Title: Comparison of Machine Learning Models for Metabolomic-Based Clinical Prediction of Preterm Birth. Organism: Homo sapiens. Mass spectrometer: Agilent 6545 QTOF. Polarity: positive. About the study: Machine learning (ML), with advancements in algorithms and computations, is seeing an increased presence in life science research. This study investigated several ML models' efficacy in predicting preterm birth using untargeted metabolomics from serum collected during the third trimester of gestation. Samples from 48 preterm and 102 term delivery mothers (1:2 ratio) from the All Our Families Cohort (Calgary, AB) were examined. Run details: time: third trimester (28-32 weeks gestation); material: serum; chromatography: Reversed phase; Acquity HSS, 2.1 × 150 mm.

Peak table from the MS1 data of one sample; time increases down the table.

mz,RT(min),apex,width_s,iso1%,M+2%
285.177,2.71,1.2e3,6,-,-
261.058,2.72,9.4e2,7,-,-
125.070,2.72,3.5e3,6,-,-
86.517,2.73,1.0e3,32,-,-
192.062,2.75,3.2e3,7,10,-
180.102,2.76,1.1e3,6,-,-
274.127,2.76,6.2e2,7,-,-
231.083,2.77,9.9e2,10,-,-
187.093,2.77,1.2e3,4,-,-
186.073,2.77,6.4e2,5,-,-
261.120,2.79,1.6e3,14,-,-
205.044,2.80,2.3e3,6,-,-
181.094,2.80,1.5e3,14,-,-
142.976,2.80,8.3e2,49,-,-
319.098,2.80,7.5e2,6,-,-
326.242,2.80,6.5e2,5,-,-
165.052,2.80,6.5e2,11,-,-
146.041,2.80,6.0e2,7,-,-
120.531,2.81,8.5e2,7,-,-
84.960,2.82,2.0e3,106,-,-
295.127,2.83,3.1e3,5,16,-
185.078,2.84,2.0e3,7,-,-
224.127,2.84,1.4e3,6,-,-
185.041,2.84,1.0e3,7,-,-
334.172,2.84,1.5e3,5,18,-
219.112,2.84,8.1e2,5,-,-
158.003,2.85,1.2e3,125,-,-
307.161,2.86,1.1e3,5,-,-
81.520,2.86,8.4e2,19,-,-
147.053,2.86,2.7e3,8,-,-
321.141,2.86,2.2e3,6,14,-
216.123,2.86,6.7e2,3,-,-
299.159,2.87,9.5e2,7,-,-
320.157,2.87,2.3e3,5,-,-
218.175,2.87,1.9e3,3,-,-
182.079,2.87,1.4e3,5,-,-
122.964,2.87,8.3e2,53,-,-
224.090,2.87,7.2e2,9,-,-
171.062,2.88,2.4e3,5,-,-
245.099,2.88,3.2e3,6,-,-
197.078,2.88,1.7e3,6,-,-
123.091,2.88,9.9e2,19,-,-
186.956,2.88,6.5e2,57,-,-
215.088,2.90,1.7e3,6,-,-
201.073,2.91,1.8e3,5,-,-
212.127,2.91,9.5e2,10,-,-
152.107,2.91,7.7e2,4,-,-
167.067,2.91,2.8e3,5,-,-
130.065,2.91,9.5e2,9,-,-
302.146,2.92,9.5e2,6,-,-
290.157,2.93,6.8e2,6,-,-
255.083,2.94,1.1e3,9,-,-
259.075,2.94,6.4e2,5,-,-
102.091,2.94,6.0e2,7,-,-
184.169,2.95,1.7e3,5,-,-
164.068,2.95,1.4e3,6,-,-
101.950,2.96,1.1e3,52,-,-
212.148,2.96,6.3e2,5,-,-
233.077,2.97,7.8e2,5,-,-
219.053,2.97,1.1e3,5,-,-
180.063,2.98,1.6e3,13,-,-
116.070,2.98,1.2e3,7,-,-
138.053,2.98,1.8e3,7,-,-
181.047,2.98,1.5e3,8,-,-
220.115,3.00,9.1e2,5,-,-
242.099,3.00,1.4e3,5,-,-
273.093,3.00,1.0e3,7,-,-
195.063,3.01,9.7e2,10,-,-
147.030,3.01,1.3e3,49,-,-
395.177,3.01,6.5e2,7,-,-
437.310,3.02,1.3e3,3,24,-
245.099,3.03,3.4e3,5,9,-
231.083,3.03,2.0e3,5,-,-
121.520,3.03,7.0e2,5,-,-
249.063,3.03,6.5e2,5,-,-
249.159,3.03,6.8e2,5,-,-
214.143,3.04,6.3e2,4,-,-
289.124,3.05,8.2e2,6,-,-
203.088,3.05,8.1e2,8,-,-
146.117,3.05,7.3e2,4,-,-
218.138,3.05,1.9e3,5,-,-
167.068,3.05,1.4e3,6,-,-
226.105,3.06,4.0e3,6,12,-
231.119,3.06,3.2e3,4,11,-
232.154,3.06,2.0e3,6,-,-
240.141,3.06,6.8e2,6,-,-
291.131,3.06,6.6e2,8,-,-
168.063,3.07,4.4e3,5,7,-
238.107,3.07,1.7e3,4,-,-
268.115,3.08,4.6e3,4,11,-
171.098,3.08,2.7e3,4,-,-
151.039,3.08,2.7e3,4,13,-
156.037,3.08,1.3e3,4,-,-
170.081,3.08,1.2e3,7,-,-
140.068,3.09,4.4e3,6,-,-
257.098,3.09,3.3e3,5,-,-
271.040,3.09,3.1e3,3,-,-
170.117,3.09,1.3e3,4,-,-
339.028,3.09,8.2e2,3,-,-
247.128,3.09,7.7e2,4,-,-
203.053,3.09,6.6e2,3,-,-
451.103,3.09,6.5e2,2,-,-
225.036,3.09,6.1e2,3,-,-
90.976,3.09,6.0e2,6,-,-
185.078,3.09,2.6e3,5,-,-
130.526,3.09,2.4e3,4,-,-
110.013,3.09,1.7e3,5,-,-
293.146,3.09,9.0e2,3,-,-
239.088,3.09,8.9e2,5,-,-
265.023,3.09,8.7e2,4,-,-
288.030,3.09,7.4e2,3,-,-
227.052,3.09,6.8e2,5,-,-
229.068,3.10,3.4e3,6,-,-
279.130,3.10,1.3e3,5,-,-
337.172,3.10,9.3e2,6,-,-
320.164,3.10,7.0e2,15,-,-
276.143,3.10,6.4e2,4,-,-
201.073,3.11,3.0e3,6,-,-
169.097,3.11,1.4e3,4,-,-
184.094,3.12,8.1e2,8,-,-
144.101,3.12,9.2e2,5,-,-
165.052,3.12,7.0e2,5,-,-
201.109,3.13,1.2e3,5,-,-
194.117,3.13,6.7e2,14,-,-
199.057,3.14,2.4e3,5,-,-
172.133,3.14,1.6e3,4,-,-
251.054,3.15,9.3e2,3,-,-
107.541,3.16,9.3e2,5,-,-
194.078,3.16,9.0e2,6,-,-
144.080,3.16,7.6e2,6,-,-
219.053,3.16,3.3e3,5,8,-
183.063,3.16,2.4e3,7,-,-
87.028,3.16,9.7e2,5,-,-
224.089,3.17,1.2e3,9,-,-
224.127,3.17,1.1e3,5,-,-
319.135,3.17,7.5e2,8,-,-
204.159,3.17,6.9e2,4,-,-
225.123,3.17,6.2e2,4,-,-
210.073,3.18,7.0e2,6,-,-
242.100,3.19,1.0e3,6,-,-
471.229,3.19,9.9e2,3,-,-
149.057,3.19,6.0e2,3,-,-
173.080,3.19,1.2e3,7,-,-
235.055,3.19,8.4e2,5,-,-
247.115,3.20,1.0e3,6,-,-
258.205,3.20,8.5e2,4,-,-
319.161,3.21,3.3e3,15,-,-
231.083,3.21,1.4e3,5,-,-
168.099,3.21,1.1e3,5,-,-
100.112,3.21,6.9e2,4,-,-
211.093,3.21,2.8e3,24,-,-
287.109,3.21,2.7e3,4,13,-
146.117,3.21,1.6e3,3,-,-
126.054,3.21,9.5e2,4,-,-
155.070,3.21,9.2e2,4,-,-
193.083,3.21,8.8e2,5,-,-
185.128,3.22,1.9e3,4,-,-
137.059,3.22,9.4e2,5,-,-
108.044,3.22,7.1e2,3,-,-
227.052,3.22,7.0e2,4,-,-
221.089,3.23,1.8e3,5,-,-
208.094,3.23,1.2e3,12,-,-
209.126,3.23,1.0e3,4,-,-
165.052,3.24,1.0e3,3,-,-
190.143,3.24,6.6e2,4,-,-
214.143,3.25,2.2e3,4,-,-
334.172,3.25,7.8e2,5,-,-
261.120,3.25,2.9e3,14,13,-
143.070,3.25,1.5e3,4,-,-
102.033,3.27,8.6e2,4,-,-
276.143,3.27,3.8e3,4,14,-
165.112,3.27,2.0e3,4,-,-
153.051,3.27,1.3e3,5,-,-
249.063,3.27,1.0e3,4,-,-
169.017,3.27,8.2e2,5,-,-
499.641,3.27,6.8e2,4,-,-
164.068,3.27,6.4e2,8,-,-
323.156,3.28,3.6e3,8,14,-
966.339,3.28,3.5e3,3,33,9
944.357,3.28,3.1e3,3,34,-
472.682,3.28,2.8e3,3,44,-
335.156,3.28,1.2e3,4,-,-
175.034,3.28,1.2e3,6,-,-
283.164,3.29,1.1e3,10,-,-
302.128,3.29,7.7e2,7,-,-
244.128,3.29,6.5e2,5,-,-
306.149,3.29,2.5e3,10,-,-
273.130,3.30,1.3e3,7,-,-
196.094,3.30,7.5e2,7,-,-
258.169,3.31,1.7e3,3,-,-
256.115,3.31,6.6e2,5,-,-
209.078,3.32,2.8e3,5,-,-
222.112,3.32,9.4e2,6,-,-
250.105,3.32,8.0e2,5,-,-
191.092,3.33,1.4e3,3,-,-
582.297,3.33,2.0e3,5,25,-
199.057,3.34,2.1e3,4,-,-
195.073,3.34,2.0e3,3,-,-
182.080,3.35,1.2e3,5,-,-
351.151,3.35,1.1e3,7,-,-
